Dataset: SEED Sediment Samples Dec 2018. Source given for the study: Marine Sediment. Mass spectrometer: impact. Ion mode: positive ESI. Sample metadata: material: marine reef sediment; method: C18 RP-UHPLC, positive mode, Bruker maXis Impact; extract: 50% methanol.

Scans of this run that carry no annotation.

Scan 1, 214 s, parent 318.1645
89.0572|5.7; 100.9904|12.4; 111.0413|15.2; 139.0512|8.2; 145.0170|41.9;
146.0203|6.1; 149.0100|6.4; 152.0584|11.2; 161.0635|19.5; 163.0272|24.7;
174.0717|10.5; 175.0560|6.9; 183.0779|6.2; 189.0433|61.1; 190.0451|16.1;
193.0353|6.0; 195.0606|5.7; 196.0858|11.8; 205.0881|5.9; 207.0539|31.7;
208.0576|9.0; 218.0973|9.6; 233.0687|84.2; 234.0721|32.4; 235.0689|7.6;
237.0601|8.5; 251.0790|38.5; 252.0824|11.5; 277.0947|45.2; 278.0997|16.5;
293.1429|8.5; 294.1435|11.3; 315.1544|9.0; 315.6577|100.0; 316.1578|33.9;
316.6559|7.6

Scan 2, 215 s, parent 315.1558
89.0596|3.2; 100.9909|11.4; 139.0510|11.8; 145.0166|38.7; 152.0583|11.2;
161.0636|28.3; 163.0270|24.2; 174.0718|18.3; 181.0388|5.5; 183.0770|16.3;
189.0429|58.2; 190.0466|5.1; 196.0851|19.5; 205.0899|12.0; 207.0536|38.3;
208.0573|2.9; 215.0591|3.4; 218.0990|15.8; 225.0629|3.3; 227.1036|8.5;
231.0528|2.9; 233.0690|82.4; 234.0723|9.1; 237.0607|2.8; 240.1117|10.0;
249.1157|10.4; 251.0798|26.6; 252.0831|2.9; 259.0845|7.0; 262.1236|3.3;
271.1296|18.6; 277.0955|50.2; 278.1012|3.5; 293.1421|42.1; 303.1103|5.7;
315.1554|100.0

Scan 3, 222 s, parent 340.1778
89.0602|55.6; 98.9890|19.9; 102.0665|22.9; 133.0843|100.0; 189.0467|26.6;
213.0444|19.9; 234.9645|21.5

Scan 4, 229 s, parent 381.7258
89.0600|84.5; 90.0640|11.4; 113.0589|14.5; 124.0796|31.8; 133.0841|100.0;
161.0643|22.3; 163.0280|11.4; 174.0735|40.9; 177.1108|46.0; 189.0443|62.3;
196.0837|28.8; 205.0929|19.7; 207.0542|32.3; 215.0585|13.5; 218.0979|55.2;
233.0681|54.0; 240.1093|28.8; 251.0802|33.0; 262.1223|13.1; 277.0931|67.0;
278.0968|11.2; 284.1371|15.1; 303.1114|23.9; 321.1194|28.7; 331.1725|11.6;
337.1728|17.9; 359.1803|50.9; 359.6828|25.3; 365.1449|17.3

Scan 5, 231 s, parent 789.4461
133.0855|0.8; 789.4458|100.0

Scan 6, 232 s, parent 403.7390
80.0542|8.8; 89.0599|100.0; 133.0848|95.4; 134.0877|13.3; 144.0771|20.1;
145.0162|16.3; 161.0647|10.4; 163.0259|8.1; 174.0713|15.0; 177.1124|62.3;
178.1169|8.0; 189.0426|34.7; 196.0854|34.5; 207.0516|18.3; 218.0989|32.5;
221.1364|15.1; 233.0697|51.4; 240.1131|29.2; 251.0819|26.8; 259.0829|8.5;
262.1249|15.7; 271.1293|9.0; 277.0968|50.3; 284.1350|9.7; 303.1119|10.5;
321.1221|23.1; 365.1473|14.8; 381.1973|53.4; 381.6949|14.0

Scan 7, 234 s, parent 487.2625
89.0590|4.3; 133.0843|2.6; 145.0172|1.6; 166.0880|2.2; 174.0754|1.7;
189.0432|2.7; 189.0800|1.5; 205.0116|1.4; 207.0576|1.7; 233.0698|4.4;
265.0818|1.4; 277.0952|3.5; 305.1552|2.7; 349.1784|3.1; 350.1923|1.8;
361.1816|1.7; 393.2111|7.8; 405.2111|3.5; 425.2213|3.6; 425.7262|1.8;
428.2265|7.6; 428.7306|2.1; 436.2088|4.8; 436.7161|1.5; 437.2375|6.5;
444.2026|3.7; 449.2359|2.6; 481.2664|4.2; 484.2531|20.3; 484.7536|14.0;
485.2531|6.2; 485.7610|2.0; 487.2619|100.0

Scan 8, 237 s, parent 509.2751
89.0593|7.7; 133.0849|3.4; 145.0176|1.6; 177.1101|2.4; 189.0434|2.8;
217.1012|1.1; 233.0692|2.2; 251.0807|2.5; 277.0951|1.7; 305.1588|2.2;
307.1066|1.1; 321.1195|1.5; 349.1841|3.8; 361.1859|2.1; 393.2068|4.1;
405.2154|2.0; 437.2339|3.5; 438.2369|1.7; 444.1974|1.6; 447.2274|2.0;
447.7335|1.3; 449.2359|4.0; 450.2390|6.5; 450.7474|2.7; 458.2227|2.6;
459.2232|1.1; 481.2594|4.1; 484.2521|1.5; 493.2661|3.3; 506.2646|17.4;
506.7674|14.8; 507.2693|8.5; 507.7662|1.8; 509.2744|100.0

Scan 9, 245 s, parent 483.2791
89.0598|25.9; 90.0661|4.0; 133.0848|16.5; 134.0883|3.8; 144.0761|4.6;
177.1111|9.6; 233.0717|4.1; 479.2440|4.8; 481.2026|9.3; 481.2626|100.0

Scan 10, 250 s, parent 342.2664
58.0670|1.3; 79.0545|2.3; 81.0703|15.1; 84.0813|8.3; 95.0857|6.5;
121.1017|4.5; 123.1175|54.3; 124.1207|5.2; 139.1121|4.3; 140.1441|23.7;
141.1467|2.5; 158.1550|1.5; 184.1339|1.3; 185.1178|6.4; 203.1281|4.2;
342.2661|100.0

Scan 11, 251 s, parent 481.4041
81.0708|1.9; 84.0816|1.9; 123.1176|12.7; 124.1207|1.3; 140.1440|45.2;
141.1473|5.5; 342.2665|22.2; 343.2696|5.1; 464.3773|1.8; 481.4034|100.0

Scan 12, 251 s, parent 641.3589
89.0606|3.4; 133.0862|5.2; 134.0899|0.5; 144.0770|0.5; 166.0904|0.7;
177.1132|1.6; 221.1399|0.5; 305.1605|0.8; 349.1864|1.1; 393.2126|1.3;
437.2381|1.6; 438.2394|0.5; 449.2394|0.7; 481.2654|1.9; 482.2686|0.8;
493.2683|0.9; 525.2941|2.4; 526.2952|0.7; 537.2910|1.2; 569.3202|2.2;
570.3235|0.7; 581.3200|0.9; 613.3436|1.7; 614.3520|0.6; 625.3453|1.3;
638.3500|6.0; 638.8497|3.8; 639.3560|1.5; 639.8540|0.8; 641.3589|100.0

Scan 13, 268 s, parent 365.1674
104.9703|15.1; 153.0870|4.2; 171.0972|51.7; 172.1013|3.9; 235.0682|100.0;
236.0704|6.4; 365.1664|9.4

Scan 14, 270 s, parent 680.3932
87.0447|10.5; 89.0601|81.0; 101.0589|8.9; 102.0651|7.3; 115.0737|6.7;
133.0850|100.0; 134.0873|9.1; 144.0774|7.8; 145.0861|12.1; 166.0895|8.9;
175.0949|11.5; 177.1119|43.2; 178.1198|5.0; 221.1385|8.3; 327.2016|4.7;
349.1818|5.7; 393.2010|6.6; 405.2078|4.6; 425.1632|6.4; 437.2375|12.2;
481.2619|7.9; 482.2612|4.4; 525.2903|11.6; 537.2889|4.9; 553.3076|5.4;
569.3149|18.1; 570.3161|4.2; 613.3421|25.2; 614.3503|4.6; 625.3452|7.1;
657.3748|8.1; 658.3754|7.6; 669.3674|7.1; 678.0383|20.9; 678.3742|25.7;
678.7059|15.9

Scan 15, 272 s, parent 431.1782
124.9371|12.9; 185.1141|3.7; 287.0628|12.4; 288.0664|1.0; 425.1618|1.0;
429.1562|0.5; 431.1778|100.0

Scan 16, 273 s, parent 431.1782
124.9370|17.4; 185.1135|5.7; 201.1082|0.5; 287.0633|14.2; 288.0661|0.6;
415.2335|1.2; 431.1782|100.0

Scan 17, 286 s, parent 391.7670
58.0669|2.7; 81.0705|4.4; 84.0805|3.8; 89.0613|5.0; 93.0698|2.7;
95.0865|3.1; 121.1000|4.6; 123.1168|8.6; 139.1125|2.7; 140.0049|3.1;
140.1441|5.3; 149.0216|2.4; 185.1465|9.2; 229.1429|100.0; 230.1483|17.8;
389.1608|5.6

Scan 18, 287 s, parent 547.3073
89.0586|2.8; 133.0861|2.1; 199.1326|15.0; 547.3080|100.0

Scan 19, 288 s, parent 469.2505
89.0585|4.6; 125.0934|5.7; 133.0866|4.3; 148.0410|4.3; 197.1156|7.2;
199.1345|4.3; 215.1268|24.9; 255.1330|4.5; 317.6737|4.3; 361.1969|4.4;
467.2282|4.2; 469.2521|100.0

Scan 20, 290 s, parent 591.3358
109.1009|1.3; 133.0840|2.5; 199.1325|17.8; 200.1335|1.8; 463.2606|1.3;
589.3388|1.6; 591.3350|100.0

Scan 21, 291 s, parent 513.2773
89.0600|7.3; 121.0727|3.9; 125.0936|5.9; 133.0840|4.7; 197.1169|4.2;
213.1485|3.6; 215.1262|32.6; 216.1266|3.8; 255.1211|5.4; 259.1578|3.9;
349.1841|4.0; 513.2784|100.0

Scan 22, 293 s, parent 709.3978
133.0869|0.7; 295.1063|0.8; 693.3668|0.7; 705.8993|1.9; 706.3932|0.7;
707.3918|1.3; 709.3991|100.0

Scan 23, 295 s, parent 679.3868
89.0603|2.2; 133.0860|2.3; 137.0978|1.3; 166.0474|2.1; 175.0972|1.5;
185.1159|3.8; 199.1330|35.4; 200.1325|3.8; 215.1296|2.0; 225.1410|1.2;
284.1723|1.4; 489.1919|1.9; 490.1972|1.6; 505.1703|2.6; 505.6597|1.2;
514.1659|1.5; 527.1429|1.6; 541.1774|1.4; 542.1387|1.2; 545.1523|1.8;
677.3774|2.3; 679.3875|100.0

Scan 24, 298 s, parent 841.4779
229.1431|4.4; 317.1993|2.0; 838.5016|1.8; 839.4655|2.0; 841.4771|100.0

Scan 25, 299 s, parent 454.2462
109.1015|6.2; 139.1128|5.6; 176.1428|6.4; 199.1347|12.4; 211.1304|9.5;
229.1412|32.6; 230.1402|5.6; 277.0985|7.3; 454.2455|100.0

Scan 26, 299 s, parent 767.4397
89.0575|2.1; 109.1036|1.3; 133.0851|2.0; 134.0884|1.6; 185.1188|2.3;
199.1325|29.9; 200.1357|4.1; 215.1285|2.7; 351.2039|1.5; 765.4235|2.6;
767.4405|100.0

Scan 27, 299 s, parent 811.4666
133.0849|2.6; 177.1117|1.4; 183.1351|1.3; 199.1320|9.4; 200.1369|2.8;
215.1263|4.8; 351.2031|1.5; 808.4636|1.6; 809.4519|1.6; 811.4666|100.0

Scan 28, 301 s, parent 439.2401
89.0586|9.9; 109.1026|16.4; 155.1061|8.9; 174.0710|9.9; 183.1375|10.4;
196.0871|11.3; 199.1327|100.0; 200.1364|22.6; 218.0978|11.5; 231.0564|7.5;
375.1925|9.0; 381.2285|8.7; 436.2372|10.0; 436.7305|7.5; 439.2371|51.1

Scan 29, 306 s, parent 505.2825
89.0569|4.6; 109.0994|8.2; 133.0866|5.8; 177.1101|5.0; 196.0843|4.6;
199.1327|68.5; 200.1358|19.9; 281.0456|9.9; 299.0518|7.1; 300.0598|4.6;
502.2790|4.3; 502.7687|4.8; 503.2727|7.0; 505.2788|100.0

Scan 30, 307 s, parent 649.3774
89.0594|2.1; 105.0350|1.3; 133.0865|4.0; 137.1311|1.2; 213.1464|12.1;
214.1517|1.2; 258.1855|5.8; 287.2122|6.5; 288.2177|1.8; 302.1706|2.8;
331.2010|1.4; 332.2117|1.6; 361.2136|2.7; 391.2441|1.5; 587.3954|1.6;
606.8323|1.2; 634.6670|1.4; 646.3787|4.1; 647.3544|4.5; 647.4175|23.6;
649.3768|100.0

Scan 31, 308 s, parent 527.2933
89.0609|7.6; 109.1002|8.6; 137.0971|5.6; 144.0736|4.3; 199.0968|4.5;
199.1314|95.2; 200.1337|9.2; 225.1525|11.8; 324.1933|6.7; 524.2911|11.2;
525.2961|17.6; 527.2928|100.0

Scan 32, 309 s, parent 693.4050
89.0606|1.0; 133.0865|1.9; 199.1311|1.8; 213.1472|12.4; 214.1528|2.3;
525.3098|0.8; 690.3984|2.1; 691.3915|1.8; 691.7302|0.9; 693.4041|100.0

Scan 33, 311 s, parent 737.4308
133.0872|1.4; 199.1302|1.0; 213.1477|8.4; 214.1506|2.3; 734.4336|3.3;
735.4081|1.5; 737.4319|100.0

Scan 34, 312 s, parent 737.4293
133.0853|1.4; 213.1485|14.5; 214.1536|1.3; 239.1609|1.0; 717.7364|1.0;
735.4134|1.5; 737.4294|100.0

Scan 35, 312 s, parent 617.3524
125.9928|2.4; 133.0830|3.1; 186.9661|2.3; 199.1310|3.2; 247.9321|2.3;
248.9825|2.3; 269.9373|3.9; 289.9413|6.6; 290.9271|6.1; 291.9379|4.0;
309.9536|3.4; 329.9579|2.3; 331.9542|10.5; 333.9463|4.1; 351.9606|9.1;
352.0221|2.4; 353.9594|3.0; 373.9654|4.4; 393.9718|18.4; 413.9761|12.1;
414.9571|3.0; 415.9708|12.3; 455.9884|18.8; 457.9841|6.8; 475.9937|21.0;
477.9888|34.7; 478.9771|2.9; 494.0023|3.4; 496.0053|2.4; 519.9951|2.4;
540.0062|97.0; 541.0093|2.6; 558.0165|29.0; 615.3458|12.4; 615.8425|6.2;
617.3510|100.0

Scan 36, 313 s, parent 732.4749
117.0887|7.9; 133.0855|22.8; 199.1325|21.7; 213.1492|100.0; 214.1501|7.1;
221.1347|7.0; 229.1437|11.6; 304.1807|4.8; 351.2036|8.9; 729.7382|6.5;
732.4764|7.3

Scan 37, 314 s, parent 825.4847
133.0870|1.5; 177.1138|1.4; 213.1491|10.8; 822.4783|1.6; 823.4722|2.3;
825.4811|100.0

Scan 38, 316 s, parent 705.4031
89.0575|1.5; 169.1195|1.1; 175.0913|0.9; 199.1331|2.0; 225.1507|1.3;
351.2031|11.6; 352.2099|3.0; 381.2254|2.2; 390.2258|1.3; 423.2225|1.1;
445.2194|2.2; 446.2189|2.4; 461.1712|1.1; 461.6706|0.9; 467.1976|1.2;
470.1818|1.2; 644.0053|1.3; 672.7714|1.2; 702.8944|1.3; 703.3967|5.5;
703.8982|2.9; 705.4038|100.0

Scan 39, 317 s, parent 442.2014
95.0487|4.2; 95.0868|5.9; 105.0336|100.0; 106.0369|7.8; 122.0607|13.3;
137.1317|13.4; 140.0650|2.9; 149.0226|3.3; 154.1585|2.9; 160.0064|5.7;
171.0028|5.3; 174.0242|4.7; 178.0166|7.4; 192.0319|5.7; 203.9994|4.0;
213.1506|5.0; 258.1852|6.6; 275.2160|3.3; 296.1299|6.3; 314.1414|13.8;
315.1431|6.8; 332.1510|8.5; 368.6879|5.3; 435.1945|5.3; 442.2003|26.2

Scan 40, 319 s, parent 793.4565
135.1199|1.7; 225.1489|11.3; 729.9208|2.3; 790.4631|2.6; 791.4825|4.6;
793.4563|100.0
